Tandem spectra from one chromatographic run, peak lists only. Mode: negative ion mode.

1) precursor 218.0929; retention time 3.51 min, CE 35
-----
156.056  20;
172.087  100;
173.090  6
-----

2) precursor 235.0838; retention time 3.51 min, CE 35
-----
61.987  100
-----

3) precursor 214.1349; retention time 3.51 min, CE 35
-----
79.958  2;
93.914  2;
122.893  6;
156.056  37;
158.797  2;
158.854  2;
168.996  3;
172.087  3;
186.896  4;
214.134  100
-----

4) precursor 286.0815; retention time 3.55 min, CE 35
-----
68.994  61;
112.984  100
-----

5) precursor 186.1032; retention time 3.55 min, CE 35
-----
54.978  5;
61.987  13;
68.994  47;
94.021  7;
112.984  56;
139.871  6;
156.056  32;
186.103  100
-----

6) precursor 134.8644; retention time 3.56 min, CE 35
-----
61.987  1;
134.864  100
-----

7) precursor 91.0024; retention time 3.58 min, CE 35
-----
54.937  89;
55.070  94;
61.894  100;
62.062  80
-----

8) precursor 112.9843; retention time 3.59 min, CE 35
-----
68.994  100;
112.984  7
-----

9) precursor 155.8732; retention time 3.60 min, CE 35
-----
57.974  76;
82.953  7;
155.873  100
-----

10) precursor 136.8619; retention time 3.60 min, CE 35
-----
93.033  1;
136.862  100
-----

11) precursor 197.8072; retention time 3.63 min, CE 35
-----
160.841  35;
162.838  100;
197.807  94
-----

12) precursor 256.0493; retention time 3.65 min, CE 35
-----
82.953  100;
219.845  12
-----

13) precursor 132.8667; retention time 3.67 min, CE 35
-----
132.867  100
-----

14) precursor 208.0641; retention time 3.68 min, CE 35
-----
156.056  9;
157.862  7;
159.859  11;
162.838  5;
163.846  4;
172.087  100;
173.090  8
-----

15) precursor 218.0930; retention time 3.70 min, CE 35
-----
156.056  27;
172.087  100;
173.090  6
-----

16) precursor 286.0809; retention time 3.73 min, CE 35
-----
68.994  68;
112.984  100
-----

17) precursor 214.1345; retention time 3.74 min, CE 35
-----
60.912  3;
91.876  3;
111.143  3;
122.893  5;
156.056  24;
186.897  4;
214.134  100
-----

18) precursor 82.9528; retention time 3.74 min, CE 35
-----
66.958  5;
82.953  100
-----

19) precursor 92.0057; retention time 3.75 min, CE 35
-----
53.721  75;
60.446  72;
65.013  86;
68.682  77;
68.749  79;
72.683  76;
74.335  89;
75.697  79;
87.706  97;
87.713  100
-----

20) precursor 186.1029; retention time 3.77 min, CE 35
-----
57.974  4;
61.987  18;
62.063  2;
68.994  20;
112.984  50;
139.872  7;
140.870  3;
156.056  28;
158.958  2;
186.103  100
-----

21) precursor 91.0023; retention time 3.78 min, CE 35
-----
54.982  100;
54.990  100;
74.931  90;
81.099  95
-----

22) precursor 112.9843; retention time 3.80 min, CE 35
-----
68.994  100;
112.984  6
-----

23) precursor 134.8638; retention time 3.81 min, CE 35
-----
61.987  1;
134.864  100
-----

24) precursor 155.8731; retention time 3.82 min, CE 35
-----
57.974  100;
82.953  11;
155.873  88
-----

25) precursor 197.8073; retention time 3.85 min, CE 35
-----
160.841  40;
162.838  100;
197.807  95
-----

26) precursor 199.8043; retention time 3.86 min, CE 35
-----
156.056  6;
162.838  100;
164.835  89;
199.804  70
-----

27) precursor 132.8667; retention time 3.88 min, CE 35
-----
132.867  100
-----

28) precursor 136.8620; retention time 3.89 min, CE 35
-----
61.933  1;
62.047  1;
70.961  1;
86.994  1;
91.875  1;
93.882  1;
93.965  1;
129.966  1;
136.862  100
-----

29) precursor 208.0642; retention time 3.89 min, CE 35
-----
156.056  12;
157.862  7;
159.859  13;
162.838  7;
172.087  100;
173.090  8
-----

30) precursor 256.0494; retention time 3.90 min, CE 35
-----
82.953  100;
219.845  17
-----

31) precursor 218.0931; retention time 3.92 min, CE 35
-----
156.056  14;
172.087  100;
173.090  7
-----

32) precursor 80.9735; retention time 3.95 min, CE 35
-----
57.033  100;
57.437  99;
61.928  90;
74.762  93
-----

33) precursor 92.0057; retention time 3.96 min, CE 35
-----
50.109  52;
53.231  53;
55.608  63;
72.888  53;
73.362  60;
77.112  63;
78.846  60;
81.064  74;
87.712  100;
87.716  97
-----

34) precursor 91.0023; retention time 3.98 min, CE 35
-----
59.708  50;
60.246  55;
61.959  49;
70.611  58;
81.064  83;
81.077  59;
81.175  65;
87.715  100;
87.720  87
-----

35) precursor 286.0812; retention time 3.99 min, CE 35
-----
68.994  71;
112.984  100
-----

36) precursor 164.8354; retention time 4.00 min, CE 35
-----
61.911  1;
63.005  7;
66.008  1;
91.000  6;
91.875  1;
121.010  1;
121.028  1;
121.912  1;
136.931  1;
164.835  100
-----

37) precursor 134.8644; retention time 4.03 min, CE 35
-----
61.987  1;
134.864  100
-----

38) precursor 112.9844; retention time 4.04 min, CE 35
-----
68.994  100;
112.984  6
-----

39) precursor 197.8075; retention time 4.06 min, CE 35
-----
160.841  38;
162.838  100;
197.807  96
-----

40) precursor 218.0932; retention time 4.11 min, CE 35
-----
156.056  23;
172.087  100;
173.090  6
-----

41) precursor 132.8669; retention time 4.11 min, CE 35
-----
132.867  100
-----

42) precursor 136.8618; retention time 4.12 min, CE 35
-----
136.862  100
-----

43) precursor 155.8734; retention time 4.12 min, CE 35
-----
57.974  100;
82.953  14;
155.873  95
-----

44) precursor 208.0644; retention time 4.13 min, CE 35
-----
156.056  9;
157.862  7;
159.859  11;
162.838  4;
172.087  100;
173.090  8
-----

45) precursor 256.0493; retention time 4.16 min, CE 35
-----
82.953  100;
219.845  20
-----

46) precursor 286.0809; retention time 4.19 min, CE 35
-----
68.994  97;
112.984  100
-----

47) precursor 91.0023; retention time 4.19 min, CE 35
-----
54.925  96;
62.037  97;
62.079  87;
80.941  100
-----

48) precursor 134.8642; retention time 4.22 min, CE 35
-----
61.987  1;
134.864  100
-----

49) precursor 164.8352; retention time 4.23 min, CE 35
-----
54.966  5;
63.005  16;
81.032  5;
91.000  8;
91.875  7;
113.888  5;
136.931  5;
159.075  7;
164.835  100
-----

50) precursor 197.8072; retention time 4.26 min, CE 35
-----
160.841  36;
162.838  100;
197.807  61
-----

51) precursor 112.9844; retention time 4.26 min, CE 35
-----
68.994  100;
112.984  7
-----

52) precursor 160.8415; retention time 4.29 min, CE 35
-----
91.876  1;
104.985  2;
132.980  3;
160.841  100
-----

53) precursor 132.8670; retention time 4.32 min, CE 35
-----
132.867  100
-----

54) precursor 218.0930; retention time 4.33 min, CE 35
-----
156.056  17;
172.087  100;
173.090  7
-----

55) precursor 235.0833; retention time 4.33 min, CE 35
-----
61.987  100;
103.919  7
-----

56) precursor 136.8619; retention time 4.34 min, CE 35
-----
136.862  100
-----

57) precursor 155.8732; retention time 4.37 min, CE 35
-----
57.974  67;
82.953  3;
155.873  100
-----

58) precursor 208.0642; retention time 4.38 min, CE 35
-----
156.056  10;
157.862  6;
159.859  11;
162.838  4;
163.846  6;
172.087  100;
173.090  8
-----

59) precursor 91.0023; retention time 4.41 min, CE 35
-----
51.842  75;
62.068  91;
63.013  85;
65.281  100;
73.999  77;
74.743  89;
75.656  81;
82.673  97;
89.187  87
-----

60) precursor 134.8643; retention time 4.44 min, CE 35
-----
134.864  100
-----

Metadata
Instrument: Thermo Q Exactive Orbitrap
Study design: Retinal metabolite changes in transgenic Xenopus laevis after optic nerve crush injury, compared with sham surgery and uninjured contralateral controls. Retinas were sampled 12 and 27 days after injury, with pooled retinas per sample.
Sample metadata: run type: blank
Dataset: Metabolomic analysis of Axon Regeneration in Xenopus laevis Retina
